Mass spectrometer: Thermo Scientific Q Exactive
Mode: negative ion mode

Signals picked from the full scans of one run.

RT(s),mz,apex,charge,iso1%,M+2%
227,341.270,4.1e4,-,-,-
227,134.025,1.2e5,-,-,-
227,255.104,5.9e4,-,-,-
227,153.031,4.3e4,-,-,-
228,330.919,3.1e5,-,-,-
228,159.000,3.7e4,-,-,-
228,459.327,3.7e4,-,-,-
228,683.584,5.6e4,1,42,-
228,313.079,5.1e4,-,-,-
228,381.374,3.7e4,-,-,-
230,157.998,3.4e5,-,-,-
230,258.921,2.5e5,-,-,-
230,401.088,9.8e4,-,-,-
230,339.927,4.7e4,-,-,-
230,133.077,3.7e4,-,-,-
231,179.035,1.1e5,-,-,-
231,105.979,8.4e4,-,-,-
231,257.240,6.6e4,-,-,-
231,160.954,5.4e4,-,-,-
231,160.060,4.1e4,-,-,-
231,297.244,2.4e5,-,-,-
231,94.005,1.8e5,-,-,-
231,165.041,1.3e5,-,-,-
231,191.108,9.6e4,-,-,-
231,141.011,8.8e4,-,-,-
231,337.312,4.4e4,-,-,-
231,163.113,3.9e4,-,-,-
231,309.280,3.7e4,-,-,-
231,282.073,3.6e4,-,-,-
232,95.010,4.7e4,-,-,-
232,357.938,4.0e4,-,-,-
232,267.091,3.8e4,-,-,-
233,186.104,1.5e5,1,13,-
233,158.125,2.7e5,-,-,-
233,223.029,1.1e5,-,-,-
233,107.050,7.7e4,-,-,-
233,145.087,7.1e4,-,-,-
233,145.051,4.1e4,-,-,-
233,395.390,3.7e4,-,-,-
234,159.056,3.8e5,-,-,-
234,241.073,1.9e5,1,13,-
234,157.997,1.8e5,-,-,-
234,239.060,1.3e5,-,-,-
234,367.358,8.6e4,1,27,-
234,87.003,4.1e4,-,-,-
234,487.328,3.8e4,-,-,-
234,121.944,1.5e5,-,-,-
234,182.046,1.2e5,-,-,-
234,205.160,9.2e4,-,-,-
234,214.109,7.7e4,-,-,-
234,391.289,6.0e4,-,-,-
234,512.269,3.6e4,-,-,-
235,98.949,3.8e5,-,-,-
235,396.349,1.8e5,1,24,-
235,100.946,1.2e5,-,-,-
235,187.098,1.0e5,-,-,-
235,328.110,4.6e4,-,-,-
235,182.989,3.5e4,-,-,-
235,434.893,3.5e4,-,-,-
236,115.007,7.9e4,-,-,-
236,158.956,6.2e4,-,-,-
236,136.048,6.2e4,-,-,-
236,298.247,4.3e4,-,-,-
236,167.061,3.8e5,1,10,-
237,162.056,2.0e5,-,-,-
237,81.046,1.6e5,-,-,-
237,332.916,1.3e5,1,14,-
237,161.044,9.4e4,-,-,-
237,329.923,8.1e4,-,-,-
237,108.022,6.5e4,-,-,-
237,249.088,5.7e4,-,-,-
237,339.327,5.3e4,-,-,-
239,215.119,3.6e4,-,-,-
239,132.082,1.4e5,-,-,-
239,185.155,1.4e5,-,-,-
239,203.083,1.2e5,-,-,-
239,213.015,7.5e4,-,-,-
239,196.025,4.4e4,-,-,-
239,243.054,3.5e4,-,-,-
240,173.004,1.5e5,-,-,-
240,110.976,1.3e5,-,-,-
240,309.175,1.2e5,-,-,-
240,279.164,6.8e4,-,-,-
240,143.061,6.6e4,-,-,-
240,353.201,6.0e4,-,-,-
240,147.012,5.9e4,-,-,-
240,108.046,5.8e4,-,-,-
240,337.206,4.3e4,-,-,-
240,269.212,4.1e5,1,15,-
240,166.051,3.1e5,-,-,-
240,293.180,2.1e5,-,-,-
240,421.227,1.8e5,-,-,-
240,248.080,1.1e5,-,-,-
240,191.980,7.8e4,-,-,-
240,295.228,7.1e4,-,-,-
240,300.115,7.0e4,-,-,-
240,199.007,6.5e4,-,-,-
240,117.929,4.8e4,-,-,-
240,321.211,4.5e4,-,-,-
240,133.992,4.2e4,-,-,-
240,241.039,4.2e4,-,-,-
240,255.197,4.2e4,-,-,-
240,213.964,4.0e4,-,-,-
240,140.986,3.8e4,-,-,-
240,358.083,3.7e4,-,-,-
240,162.002,3.5e4,-,-,-
241,393.278,2.6e5,1,23,29
241,365.247,1.7e5,1,15,49
241,84.009,1.4e5,-,-,-
241,181.992,8.3e4,-,-,-
241,248.034,6.8e4,-,-,-
241,99.009,6.5e4,-,-,-
241,131.071,6.3e4,-,-,-
241,135.945,6.1e4,-,-,-
241,329.153,6.0e4,-,-,-
241,158.028,5.6e4,-,-,-
241,212.129,4.5e4,-,-,-
241,95.976,4.3e4,-,-,-
243,217.062,4.1e5,-,-,-
243,333.092,3.3e5,1,13,-
243,173.072,2.9e5,-,-,-
243,327.077,2.5e5,-,-,-
243,97.965,1.5e5,-,-,-
243,299.260,1.3e5,-,-,-
243,131.038,1.2e5,-,-,-
243,372.304,1.2e5,-,-,-
243,144.035,1.1e5,-,-,-
243,205.075,1.0e5,-,-,-
243,200.093,1.0e5,-,-,-
243,291.210,8.8e4,-,-,-
243,369.069,8.3e4,-,-,-
243,319.241,7.4e4,-,-,-
243,117.983,7.3e4,-,-,-
243,146.032,6.5e4,-,-,-
243,237.044,6.1e4,-,-,-
243,253.145,6.0e4,-,-,-
243,279.161,5.8e4,-,-,-
243,119.980,5.6e4,-,-,-
243,241.181,5.1e4,-,-,-
243,463.284,4.8e4,-,-,-
243,170.051,4.4e4,-,-,-
243,167.035,3.8e4,-,-,-
243,141.046,3.7e4,-,-,-
244,254.023,3.6e5,-,-,-
244,146.061,3.4e5,1,9,-
244,125.946,3.3e5,-,-,-
244,255.055,3.3e5,-,-,-
244,162.020,2.5e5,-,-,-
244,93.035,2.5e5,-,-,-
244,233.003,2.0e5,-,-,-
244,217.043,1.8e5,-,-,-
244,229.044,1.6e5,-,-,-
244,136.040,1.5e5,-,-,-
244,165.019,1.4e5,-,-,-
244,149.061,1.1e5,-,-,-
244,257.052,1.1e5,-,-,-
244,409.093,1.0e5,-,-,-
244,187.055,8.0e4,-,-,-
244,227.166,6.5e4,-,-,-
244,118.066,5.5e4,-,-,-
244,254.071,5.5e4,-,-,-
244,189.067,4.9e4,-,-,-
244,311.223,4.4e4,-,-,-
244,92.051,4.0e4,-,-,-
244,180.947,3.7e4,-,-,-
245,248.980,4.0e5,-,-,-
245,164.035,3.7e5,-,-,-
245,329.483,3.7e5,-,-,-
245,301.983,3.6e5,-,-,-
245,123.949,3.4e5,-,-,-
245,219.078,3.3e5,-,-,-
245,328.485,2.8e5,-,-,-
245,283.097,2.8e5,-,-,-
245,330.482,2.7e5,-,-,-
245,303.980,2.6e5,-,-,-
245,195.089,2.6e5,-,-,-
245,462.990,2.5e5,1,31,68
245,250.977,2.5e5,-,-,-
245,356.984,2.3e5,-,-,-
245,116.051,2.2e5,-,-,-
245,199.970,2.1e5,-,-,-
245,246.983,2.1e5,-,-,-
245,355.985,2.0e5,-,-,-
245,354.987,1.9e5,-,-,-
245,331.480,1.8e5,-,-,-
245,271.228,1.8e5,-,-,-
245,106.923,1.7e5,-,-,-
245,108.920,1.6e5,-,-,-
245,299.986,1.6e5,-,-,-
245,327.486,1.6e5,-,-,-
245,460.993,1.5e5,-,-,-
245,156.030,1.5e5,-,-,-
245,154.051,1.2e5,-,-,-
245,188.036,1.2e5,-,-,-
245,313.095,1.2e5,-,-,-
245,124.040,1.1e5,-,-,-
245,305.977,1.1e5,-,-,-
245,279.099,1.1e5,-,-,-
245,267.091,1.1e5,-,-,-
245,183.041,1.0e5,-,-,-
245,324.136,1.0e5,-,-,-
245,127.944,9.9e4,-,-,-
245,409.987,9.3e4,-,-,-
245,91.967,9.1e4,-,-,-
245,213.150,8.4e4,-,-,-
245,243.028,8.3e4,-,-,-
245,252.974,8.2e4,-,-,-
245,128.072,7.7e4,-,-,-
245,165.056,7.6e4,-,-,-
245,144.111,7.5e4,-,-,-
245,515.993,7.5e4,-,-,-
245,199.134,7.1e4,-,-,-
245,185.118,6.8e4,-,-,-
245,466.984,6.5e4,-,-,-
245,181.073,6.3e4,-,-,-
245,146.967,6.3e4,-,-,-
245,407.990,6.3e4,-,-,-
245,161.036,6.0e4,-,-,-
245,215.015,5.9e4,-,-,-
245,283.192,5.9e4,-,-,-
245,209.046,5.7e4,-,-,-
245,110.917,5.5e4,-,-,-
245,184.052,5.5e4,-,-,-
245,517.990,5.3e4,-,-,-
245,285.208,4.8e4,-,-,-
245,313.239,4.7e4,-,-,-
245,176.953,4.4e4,-,-,-
245,513.996,4.4e4,-,-,-
245,186.067,3.6e4,-,-,-
247,247.120,4.3e5,-,-,-
247,165.078,1.8e5,-,-,-
247,71.014,1.6e5,-,-,-
247,85.029,1.5e5,-,-,-
247,137.083,9.0e4,-,-,-
247,218.094,8.1e4,-,-,-
247,299.092,7.4e4,-,-,-
247,116.080,4.6e4,-,-,-
247,111.009,4.0e4,-,-,-
247,122.025,3.5e4,-,-,-
248,222.011,1.2e5,-,-,-
248,171.004,1.1e5,-,-,-
248,169.007,1.0e5,-,-,-
248,80.965,3.5e4,-,-,-
250,342.080,6.7e4,-,-,-
250,194.906,6.2e4,-,-,-
250,193.108,5.0e4,-,-,-
250,107.036,3.9e4,-,-,-
251,76.970,2.4e5,-,-,-
251,210.932,2.0e5,-,-,-
251,135.895,1.8e5,-,-,-
251,119.947,1.2e5,-,-,-
251,95.980,1.1e5,-,-,-
251,172.958,7.3e4,-,-,-
251,96.977,7.2e4,-,-,-
251,137.892,6.2e4,-,-,-
251,154.948,5.6e4,-,-,-
251,209.934,5.3e4,-,-,-
251,115.004,5.0e4,-,-,-
251,300.968,4.7e4,-,-,-
251,95.976,4.1e4,-,-,-
251,232.925,3.8e4,-,-,-
251,121.944,3.7e4,-,-,-
251,311.912,3.7e4,-,-,-
251,119.035,3.6e4,-,-,-
253,179.038,2.1e5,-,-,-
253,187.051,1.9e5,-,-,-
253,312.909,1.6e5,1,23,41
253,276.978,1.1e5,1,16,39
253,252.942,1.1e5,-,-,-
253,132.900,9.1e4,-,-,-
253,156.999,5.1e4,-,-,-
253,252.039,3.7e4,-,-,-
254,258.921,3.3e5,-,-,-
254,216.078,1.4e5,-,-,-
254,130.996,1.1e5,-,-,-
254,150.887,9.5e4,-,-,-
254,92.899,4.5e4,-,-,-
254,74.962,4.4e4,-,-,-
256,108.902,1.5e5,-,-,-
256,118.001,1.4e5,-,-,-
256,329.923,1.2e5,-,-,-
256,152.884,1.0e5,-,-,-
256,110.899,9.4e4,-,-,-
256,175.001,8.3e4,-,-,-
256,257.925,7.9e4,-,-,-
256,259.921,5.0e4,-,-,-
256,220.971,4.5e4,-,-,-
256,167.066,4.3e4,-,-,-
256,236.033,3.7e4,-,-,-
257,181.062,2.9e5,-,-,-
257,98.967,2.5e5,-,-,-
257,173.004,2.1e5,-,-,-
257,116.004,2.0e5,-,-,-
257,128.999,1.5e5,-,-,-
257,276.932,1.4e5,-,-,-
257,132.954,5.9e4,-,-,-
257,92.957,4.8e4,-,-,-
257,254.939,3.8e4,-,-,-
259,202.929,6.0e4,-,-,-
259,174.964,5.7e4,-,-,-
259,182.003,4.6e4,-,-,-
260,224.008,1.7e5,-,-,-
260,252.055,1.1e5,-,-,-
260,250.982,5.8e4,-,-,-
260,78.986,4.7e4,-,-,-
260,184.000,4.3e4,-,-,-
260,235.006,4.1e4,-,-,-
262,200.932,1.2e5,-,-,-
262,226.005,8.3e4,-,-,-
262,166.984,4.4e4,-,-,-
263,198.935,9.4e4,-,-,-
263,237.003,4.7e4,-,-,-
265,74.025,4.5e4,-,-,-
266,172.088,1.9e5,-,-,-
268,106.041,4.3e5,-,-,-
268,91.030,4.2e4,-,-,-
272,124.052,2.1e5,-,-,-
274,158.127,4.8e4,-,-,-
274,157.999,3.6e4,-,-,-
277,146.025,3.5e5,1,9,-
277,205.062,3.3e5,1,10,-
277,241.039,6.3e4,-,-,-
279,118.970,3.6e4,-,-,-
285,148.040,3.7e5,1,9,-
285,109.041,1.7e5,-,-,-
285,136.040,5.8e4,-,-,-
291,158.046,2.3e5,-,-,-
291,283.084,6.2e4,-,-,-
294,184.062,8.2e4,-,-,-
296,335.125,1.6e5,1,20,-
297,371.102,7.5e4,-,-,-
297,305.115,5.3e4,-,-,-
305,342.500,3.7e4,-,-,-
309,926.343,3.6e4,-,-,-
312,141.030,3.5e4,-,-,-
319,70.927,4.3e4,-,-,-
327,839.505,4.0e4,-,-,-
327,343.499,3.9e4,-,-,-
328,676.001,4.2e4,-,-,-
328,759.501,3.8e4,-,-,-
330,173.004,1.4e5,-,-,-
330,704.500,5.0e4,-,-,-
331,981.345,4.0e4,-,-,-
332,301.108,7.2e4,-,-,-
332,627.991,3.6e4,-,-,-
334,838.506,4.5e4,-,-,-
335,231.953,4.2e4,-,-,-
335,837.675,3.5e4,-,-,-
337,179.038,8.9e4,-,-,-
338,731.334,5.0e4,-,-,-
340,835.343,9.7e4,-,-,-
341,483.320,3.5e4,-,-,-
343,335.125,1.5e5,-,-,-
343,140.922,5.9e4,-,-,-
343,948.007,3.9e4,-,-,-
343,696.333,3.5e4,-,-,-
344,764.007,4.3e4,-,-,-
344,464.487,3.5e4,-,-,-
346,371.102,7.7e4,-,-,-
347,142.918,5.8e4,-,-,-
347,916.512,5.5e4,-,-,-
347,925.013,5.0e4,-,-,-
347,943.512,4.2e4,-,-,-
347,919.509,3.7e4,-,-,-
349,70.927,6.4e4,-,-,-
351,106.041,3.5e5,-,-,-
351,944.512,4.2e4,-,-,-
353,180.947,3.9e4,-,-,-
353,90.028,3.5e4,-,-,-
354,819.008,4.1e4,-,-,-
356,145.051,4.1e4,-,-,-
356,424.992,3.8e4,-,-,-
359,870.681,3.5e4,-,-,-
362,757.504,6.3e4,-,-,-
362,946.675,3.6e4,-,-,-
363,494.484,5.0e4,-,-,-
363,430.317,3.9e4,-,-,-
364,919.506,4.6e4,-,-,-
364,764.008,4.4e4,-,-,-
364,733.997,4.2e4,-,-,-
366,728.671,4.2e4,-,-,-
366,929.670,4.2e4,-,-,-
366,358.480,3.6e4,-,-,-
367,835.510,4.7e4,-,-,-
369,837.674,6.3e4,-,-,-
369,607.660,5.9e4,-,-,-
369,566.999,5.2e4,-,-,-
369,821.004,4.4e4,-,-,-
369,103.040,3.9e4,-,-,-
369,929.006,3.8e4,-,-,-
370,462.324,6.9e4,-,-,-
370,925.013,6.2e4,-,-,-
370,819.673,4.1e4,-,-,-
370,948.006,4.1e4,-,-,-
370,182.003,4.1e4,-,-,-
372,593.501,5.8e4,-,-,-
372,836.342,5.4e4,-,-,-
373,121.053,5.7e4,-,-,-
373,248.080,5.6e4,-,-,-
373,205.039,4.9e4,-,-,-
